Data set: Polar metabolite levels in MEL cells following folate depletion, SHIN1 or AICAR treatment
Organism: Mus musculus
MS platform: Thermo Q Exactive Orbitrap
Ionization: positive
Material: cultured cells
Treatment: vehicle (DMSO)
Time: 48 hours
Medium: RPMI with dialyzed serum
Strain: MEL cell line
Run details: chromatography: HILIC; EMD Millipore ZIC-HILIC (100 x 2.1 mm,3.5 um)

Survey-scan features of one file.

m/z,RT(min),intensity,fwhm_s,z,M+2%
205.046,8.20,3.1e5,20,-,-
171.070,8.24,1.5e6,14,-,-
173.066,8.24,1.5e6,14,-,-
174.071,8.24,1.3e6,14,-,-
77.027,8.24,1.3e6,14,-,-
137.035,8.24,1.2e6,7,-,-
244.129,8.24,1.1e6,16,-,-
107.066,8.24,9.0e5,14,-,-
194.049,8.24,8.1e5,11,-,-
153.040,8.24,8.0e5,11,-,-
156.039,8.24,7.1e5,14,-,-
383.155,8.24,6.2e5,11,-,-
173.074,8.24,5.8e5,14,-,-
194.118,8.24,4.7e5,71,-,-
100.112,8.24,3.7e5,21,-,-
250.051,8.24,3.5e5,17,-,-
75.026,8.24,3.0e5,14,-,-
225.048,8.28,2.0e6,11,-,-
172.060,8.28,1.2e6,11,-,-
236.150,8.28,8.4e5,14,-,-
256.045,8.28,4.8e5,10,-,-
203.056,8.28,3.5e5,9,-,-
173.059,8.28,2.9e5,14,-,-
301.067,8.31,8.2e5,14,1,-
181.009,8.31,4.7e5,18,-,-
199.072,8.31,4.2e5,34,-,-
226.092,8.31,3.4e5,14,-,-
149.035,8.31,3.0e5,9,-,-
347.089,8.33,9.9e5,10,1,-
418.118,8.33,3.4e5,8,-,-
234.077,8.35,2.2e6,32,1,-
296.098,8.35,2.1e6,16,-,-
292.066,8.35,2.0e6,15,1,-
232.082,8.35,1.8e6,20,1,-
162.076,8.35,1.6e6,34,-,-
213.016,8.35,1.5e6,14,-,-
174.076,8.35,1.0e6,11,-,-
150.076,8.35,8.0e5,20,-,-
216.050,8.35,7.5e5,14,-,-
352.088,8.35,5.0e5,31,1,-
